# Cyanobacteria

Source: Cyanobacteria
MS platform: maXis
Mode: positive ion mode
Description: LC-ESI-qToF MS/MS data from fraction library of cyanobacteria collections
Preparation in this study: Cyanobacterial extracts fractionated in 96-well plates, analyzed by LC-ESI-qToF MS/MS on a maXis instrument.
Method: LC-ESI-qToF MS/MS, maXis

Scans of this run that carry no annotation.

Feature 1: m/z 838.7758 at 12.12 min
158.1187;11 / 158.9599;12 / 173.0778;100 / 174.0811;14 / 175.1206;31 / 176.1469;19 / 226.9499;60 / 362.9224;16 / 430.9107;18 / 510.8474;13 / 566.8867;24 / 685.4344;31 / 686.4316;18 / 702.8591;38

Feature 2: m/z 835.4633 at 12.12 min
171.0603;6 / 173.0779;100 / 174.0806;7 / 174.1303;9 / 175.1233;7 / 176.1479;5 / 226.9519;27 / 294.9389;12 / 430.9124;7 / 566.8831;10 / 685.4370;15 / 702.8646;10 / 770.8475;5 / 831.6830;6

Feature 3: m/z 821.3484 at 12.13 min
157.1669;9 / 158.1568;10 / 160.1097;11 / 162.1250;9 / 163.1236;6 / 447.9048;7 / 465.4821;6 / 532.9579;6 / 685.4308;100 / 686.4334;53 / 687.4354;12 / 689.4503;6 / 756.9091;6 / 787.0620;7

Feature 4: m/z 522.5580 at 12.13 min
169.1911;36 / 177.0622;45 / 181.9534;38 / 205.1717;39 / 227.9568;35 / 254.1346;39 / 271.3188;64 / 351.1676;41 / 459.2577;36 / 478.5398;38 / 519.3070;36 / 520.3157;60 / 520.4020;37 / 520.5726;100

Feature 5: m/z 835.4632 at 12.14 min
171.0653;7 / 173.0776;100 / 174.1261;9 / 175.1204;12 / 176.1315;10 / 226.9511;63 / 362.9236;21 / 430.9144;11 / 498.9013;9 / 566.8872;16 / 685.4377;17 / 686.5383;7 / 702.8585;10 / 833.6700;7

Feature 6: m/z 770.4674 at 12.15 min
107.1085;5 / 108.0805;100 / 109.0827;23 / 190.0824;5 / 226.9509;30 / 362.9294;27 / 430.9191;14 / 498.9053;17 / 566.8853;8 / 634.8700;27 / 636.8751;5 / 685.4337;7 / 702.8489;11 / 767.5098;6

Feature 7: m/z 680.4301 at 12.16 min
226.9565;12 / 383.1416;11 / 439.2037;13 / 495.2636;66 / 496.2665;19 / 551.3232;34 / 552.3342;15 / 562.1212;10 / 607.3845;12 / 608.3974;15 / 663.4488;100 / 664.4568;42 / 665.4581;13 / 666.4677;13

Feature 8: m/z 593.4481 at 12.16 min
112.0525;83 / 122.1034;56 / 132.9872;65 / 142.1544;57 / 184.8849;93 / 185.1528;69 / 254.2867;91 / 265.9627;57 / 464.5166;57 / 525.2771;100 / 526.2866;62 / 571.0468;58 / 591.3193;72 / 591.4863;60

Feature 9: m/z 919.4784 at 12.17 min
226.9540;23 / 243.9428;13 / 256.2993;17 / 257.0987;100 / 258.1083;19 / 259.0748;18 / 261.1300;45 / 294.9499;12 / 538.2250;12 / 547.2863;12 / 581.2107;20 / 639.3140;14 / 640.3112;20 / 917.6069;17

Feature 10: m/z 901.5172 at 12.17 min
226.9535;27 / 498.9112;25 / 515.2399;28 / 531.2357;47 / 538.2464;25 / 539.2335;32 / 549.2413;43 / 605.2710;100 / 606.2757;31 / 622.2773;33 / 623.2791;36 / 634.8777;29 / 770.8438;34 / 893.5486;28

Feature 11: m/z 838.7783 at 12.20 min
158.9685;15 / 173.0822;76 / 174.0855;15 / 226.9500;100 / 362.9271;25 / 430.9129;30 / 447.9122;16 / 498.9071;16 / 566.8891;72 / 634.8754;28 / 635.8822;16 / 702.8620;25 / 703.8753;20 / 771.4903;16

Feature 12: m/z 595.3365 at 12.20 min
130.1534;28 / 158.9631;26 / 226.9511;49 / 254.2909;44 / 282.1166;26 / 282.3071;27 / 297.2070;26 / 494.5677;26 / 525.2874;32 / 562.8877;27 / 587.4109;28 / 592.6664;28 / 593.2761;35 / 593.4892;100

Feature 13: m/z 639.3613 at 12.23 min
130.1576;56 / 158.9607;56 / 160.9740;70 / 190.0969;73 / 226.9521;70 / 284.2762;76 / 325.1898;63 / 345.2844;68 / 364.9583;59 / 435.2034;66 / 460.3813;61 / 570.3193;100 / 608.3529;58 / 637.3718;76

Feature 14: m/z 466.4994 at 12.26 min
129.9864;45 / 163.0015;39 / 214.2552;38 / 226.9540;34 / 242.2486;49 / 265.9608;100 / 271.1302;38 / 323.1787;35 / 362.9450;43 / 385.1794;45 / 428.2690;33 / 447.2957;48 / 463.7781;69 / 464.3027;56

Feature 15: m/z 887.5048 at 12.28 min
226.9475;5 / 539.2401;100 / 540.2499;5 / 548.2495;4 / 583.2318;5 / 609.2729;12 / 610.2714;5 / 614.2450;4 / 615.2593;7 / 884.6648;5 / 885.5919;4

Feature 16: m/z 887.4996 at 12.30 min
494.5605;8 / 539.2404;100 / 540.2368;9 / 549.2378;7 / 607.2499;5 / 608.2644;6 / 609.2665;19 / 610.2706;11

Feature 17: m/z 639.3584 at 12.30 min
130.1618;58 / 165.0142;29 / 217.1038;36 / 218.9251;31 / 226.9639;29 / 283.2603;69 / 312.3134;41 / 362.9228;100 / 371.1570;60 / 382.3418;33 / 431.9243;43 / 544.8959;34 / 570.3279;39 / 637.3990;33

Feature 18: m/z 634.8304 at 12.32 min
158.9666;17 / 191.0687;8 / 226.9499;54 / 294.9373;14 / 324.3019;8 / 339.1870;10 / 362.9247;72 / 363.9230;12 / 430.9118;100 / 431.0556;9 / 431.9169;16 / 498.8950;22 / 566.8901;11 / 631.4228;10

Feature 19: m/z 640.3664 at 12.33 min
122.0964;47 / 130.1593;78 / 158.9638;95 / 226.9477;55 / 235.9367;48 / 283.2622;90 / 285.2511;49 / 300.9778;61 / 301.1417;53 / 311.2863;100 / 464.8712;57 / 535.5496;52 / 566.3348;57 / 575.3549;49

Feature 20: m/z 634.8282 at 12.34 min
158.9635;18 / 226.9508;62 / 227.9506;16 / 285.0930;9 / 294.9383;14 / 362.9221;100 / 363.9280;17 / 430.9113;99 / 431.9096;12 / 432.9009;13 / 498.8970;20 / 565.3074;11 / 631.4551;10 / 632.4399;11

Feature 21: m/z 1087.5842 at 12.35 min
191.0760;9 / 217.1030;100 / 218.1083;32 / 226.9509;19 / 243.0548;7 / 362.9224;8 / 437.1820;7 / 498.9005;12 / 539.2413;8 / 893.5405;13 / 894.5498;10 / 933.6628;8 / 945.8669;9 / 1084.7692;9

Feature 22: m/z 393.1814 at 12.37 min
208.1316;85 / 212.9786;54 / 226.9494;100 / 267.9682;58 / 324.1916;56 / 351.1485;55 / 360.2475;61 / 376.7026;50 / 391.2474;46

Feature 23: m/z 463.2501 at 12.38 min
219.1342;38 / 226.9526;100 / 292.9236;34 / 393.2129;36 / 395.2558;29 / 397.2003;31 / 416.1928;28 / 420.3227;30 / 430.9121;28 / 460.2425;28 / 461.1520;33 / 461.2200;30 / 461.2776;30 / 461.3254;30

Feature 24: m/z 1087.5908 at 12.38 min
217.1037;100 / 218.1104;11 / 226.8884;5 / 321.1289;5 / 404.9114;5 / 505.1785;5 / 509.7409;6 / 526.2086;5 / 540.2414;6 / 893.5461;11 / 894.5517;6 / 949.6365;5 / 990.3192;5 / 1084.8446;6

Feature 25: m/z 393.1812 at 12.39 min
90.9771;64 / 131.0853;67 / 149.0293;82 / 158.9637;67 / 208.1779;61 / 289.1059;62 / 326.0612;74 / 362.7107;95 / 391.2044;100

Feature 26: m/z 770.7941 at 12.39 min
108.0765;15 / 158.9621;32 / 226.9520;100 / 257.1057;14 / 362.9271;34 / 430.9146;42 / 472.0298;12 / 491.3065;14 / 498.9035;59 / 566.8833;23 / 634.8716;50 / 703.5264;13 / 719.7997;12 / 736.9980;14

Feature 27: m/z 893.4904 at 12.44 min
538.2343;5 / 539.2413;100 / 540.2435;41 / 541.2458;7 / 615.2584;6

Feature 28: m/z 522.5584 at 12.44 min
126.9768;42 / 189.0199;38 / 240.2693;41 / 270.3147;61 / 303.2145;42 / 319.8971;35 / 320.8688;34 / 388.8552;49 / 455.2631;37 / 464.5343;35 / 503.2986;44 / 519.5595;73 / 520.5801;100 / 520.8193;38

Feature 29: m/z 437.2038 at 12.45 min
226.9488;93 / 232.9767;82 / 245.0701;68 / 301.9721;66 / 348.1915;80 / 363.1693;75 / 371.1654;100 / 372.1568;80 / 372.1875;63 / 373.1169;91 / 380.2410;77 / 434.2854;79 / 434.8370;79 / 435.1731;71

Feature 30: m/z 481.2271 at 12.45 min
133.0860;50 / 158.9637;45 / 283.3201;41 / 291.2342;47 / 343.1204;49 / 346.9897;46 / 402.9513;43 / 415.1917;49 / 441.2977;62 / 442.2990;100 / 463.5614;49 / 478.2355;41 / 478.3182;47 / 479.2778;44

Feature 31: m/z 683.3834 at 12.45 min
226.9543;100 / 234.1290;62 / 283.2766;76 / 314.9453;79 / 432.7154;67 / 444.3600;58 / 493.2708;58 / 496.2712;62 / 518.4072;59 / 615.1517;74 / 617.3594;69 / 634.4815;68 / 680.4800;60 / 681.3959;59

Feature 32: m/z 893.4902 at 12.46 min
539.2418;100 / 540.2456;41 / 541.2500;10 / 615.2584;5

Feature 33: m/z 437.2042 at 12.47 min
107.9668;31 / 150.0340;39 / 164.9991;29 / 208.1375;27 / 245.1758;27 / 279.1627;39 / 300.9654;100 / 301.0012;30 / 338.2984;32 / 371.1628;41 / 372.9860;33 / 389.1610;30 / 435.2147;31 / 435.2751;49

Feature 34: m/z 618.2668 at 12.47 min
315.0579;77 / 317.0533;67 / 318.0563;15 / 333.0672;100 / 334.0702;12 / 335.0637;45 / 336.0724;13 / 521.2253;74 / 522.2278;28 / 523.2208;37 / 577.2844;57 / 578.2932;34 / 579.2847;48 / 615.3387;13

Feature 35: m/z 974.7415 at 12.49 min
158.9649;18 / 226.9514;100 / 362.9273;44 / 430.9166;63 / 441.2830;19 / 466.5403;30 / 467.5340;16 / 498.9048;19 / 539.2466;17 / 566.8884;17 / 631.2499;19 / 634.8656;15 / 702.8637;20 / 838.8232;22

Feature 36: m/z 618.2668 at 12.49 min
299.0279;19 / 315.0568;72 / 317.0547;17 / 333.0691;100 / 334.0722;23 / 335.0648;30 / 399.2260;13 / 521.2236;79 / 522.2287;15 / 523.2267;43 / 524.2300;17 / 577.2880;87 / 578.2940;19 / 579.2872;23
